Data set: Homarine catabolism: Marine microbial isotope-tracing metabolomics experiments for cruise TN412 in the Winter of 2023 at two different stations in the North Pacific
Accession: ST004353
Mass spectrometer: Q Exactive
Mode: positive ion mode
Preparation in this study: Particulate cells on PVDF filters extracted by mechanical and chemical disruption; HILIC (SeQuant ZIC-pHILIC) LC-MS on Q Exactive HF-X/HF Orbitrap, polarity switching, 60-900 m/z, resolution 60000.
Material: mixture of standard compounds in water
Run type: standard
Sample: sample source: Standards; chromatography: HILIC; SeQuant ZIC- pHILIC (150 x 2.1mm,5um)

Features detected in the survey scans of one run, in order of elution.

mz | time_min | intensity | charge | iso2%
112.359 | 7.61 | 4.3e4 | - | -
168.069 | 7.61 | 3.3e4 | - | -
382.083 | 7.63 | 2.2e5 | - | -
345.120 | 7.63 | 8.1e4 | - | -
235.090 | 7.63 | 7.6e4 | - | -
365.159 | 7.63 | 5.4e4 | - | -
216.073 | 7.63 | 5.3e4 | - | -
112.138 | 7.63 | 4.5e4 | - | -
248.089 | 7.63 | 3.3e4 | - | -
102.092 | 7.64 | 2.0e5 | - | -
177.055 | 7.64 | 5.4e4 | - | -
141.051 | 7.66 | 2.3e5 | - | -
362.031 | 7.66 | 2.0e5 | - | -
323.139 | 7.66 | 1.4e5 | - | -
245.076 | 7.66 | 1.2e5 | - | -
125.108 | 7.66 | 8.4e4 | - | -
449.385 | 7.66 | 7.0e4 | - | -
150.007 | 7.66 | 5.3e4 | - | -
136.051 | 7.66 | 5.0e4 | - | -
165.114 | 7.66 | 4.9e4 | - | -
224.091 | 7.67 | 2.0e5 | - | -
236.125 | 7.67 | 1.4e5 | - | -
257.267 | 7.67 | 5.9e4 | - | -
135.067 | 7.67 | 5.9e4 | - | -
111.744 | 7.69 | 7.8e4 | - | -
75.100 | 7.69 | 6.8e4 | - | -
69.045 | 7.69 | 6.2e4 | - | -
227.154 | 7.69 | 3.3e4 | - | -
114.051 | 7.70 | 5.2e4 | - | -
112.139 | 7.70 | 4.4e4 | - | -
97.089 | 7.70 | 3.6e4 | - | -
200.122 | 7.72 | 8.2e4 | - | -
210.059 | 7.72 | 6.7e4 | - | -
130.086 | 7.72 | 5.1e4 | - | -
136.087 | 7.72 | 5.0e4 | - | -
111.117 | 7.72 | 4.1e4 | - | -
152.082 | 7.73 | 3.8e4 | - | -
72.081 | 7.75 | 1.3e5 | - | -
96.028 | 7.75 | 4.6e4 | - | -
313.144 | 7.75 | 4.5e4 | - | -
290.269 | 7.75 | 4.4e4 | - | -
112.421 | 7.75 | 3.6e4 | - | -
124.041 | 7.76 | 2.6e5 | - | -
441.103 | 7.76 | 1.6e5 | - | -
111.805 | 7.76 | 3.6e4 | - | -
154.072 | 7.78 | 6.8e4 | - | -
329.280 | 7.79 | 4.6e4 | - | -
234.185 | 7.79 | 4.5e4 | - | -
392.288 | 7.79 | 3.8e4 | - | -
256.094 | 7.79 | 3.7e4 | - | -
168.069 | 7.79 | 3.7e4 | - | -
123.955 | 7.79 | 2.6e4 | - | -
352.042 | 7.81 | 8.2e4 | - | -
341.104 | 7.81 | 4.0e4 | - | -
91.051 | 7.81 | 3.1e4 | - | -
154.086 | 7.81 | 2.7e4 | - | -
452.093 | 7.81 | 2.6e4 | - | -
137.082 | 7.82 | 6.4e4 | - | -
162.076 | 7.82 | 3.9e4 | - | -
315.301 | 7.82 | 3.4e4 | - | -
144.077 | 7.82 | 3.4e4 | - | -
102.022 | 7.82 | 3.0e4 | - | -
312.041 | 7.84 | 1.5e5 | - | -
383.218 | 7.84 | 7.2e4 | - | -
339.264 | 7.84 | 5.3e4 | - | -
256.166 | 7.84 | 5.1e4 | - | -
257.153 | 7.84 | 5.0e4 | - | -
433.048 | 7.84 | 4.1e4 | - | -
135.102 | 7.84 | 2.9e4 | - | -
95.019 | 7.84 | 2.8e4 | - | -
434.083 | 7.85 | 9.2e4 | - | -
625.098 | 7.85 | 6.9e4 | - | -
374.024 | 7.85 | 5.1e4 | - | -
152.047 | 7.85 | 4.9e4 | - | -
393.068 | 7.85 | 4.5e4 | - | -
475.109 | 7.85 | 4.1e4 | - | -
138.066 | 7.85 | 3.9e4 | - | -
109.102 | 7.85 | 3.6e4 | - | -
114.067 | 7.85 | 3.5e4 | - | -
117.102 | 7.85 | 2.7e4 | - | -
250.051 | 7.87 | 1.5e5 | - | -
136.062 | 7.87 | 9.8e4 | - | -
199.169 | 7.87 | 5.7e4 | - | -
241.004 | 7.87 | 4.8e4 | - | -
177.055 | 7.87 | 4.8e4 | - | -
245.096 | 7.87 | 3.5e4 | - | -
97.040 | 7.87 | 3.3e4 | - | -
293.053 | 7.87 | 3.0e4 | - | -
580.040 | 7.88 | 1.4e5 | - | -
659.113 | 7.88 | 7.4e4 | - | -
119.083 | 7.88 | 6.2e4 | - | -
166.050 | 7.88 | 4.7e4 | - | -
88.051 | 7.88 | 4.4e4 | - | -
226.180 | 7.88 | 4.3e4 | - | -
111.092 | 7.88 | 4.1e4 | - | -
217.545 | 7.88 | 3.5e4 | - | -
129.066 | 7.88 | 2.9e4 | - | -
435.085 | 7.90 | 3.4e4 | - | -
155.982 | 7.90 | 3.3e4 | - | -
304.249 | 7.90 | 2.9e4 | - | -
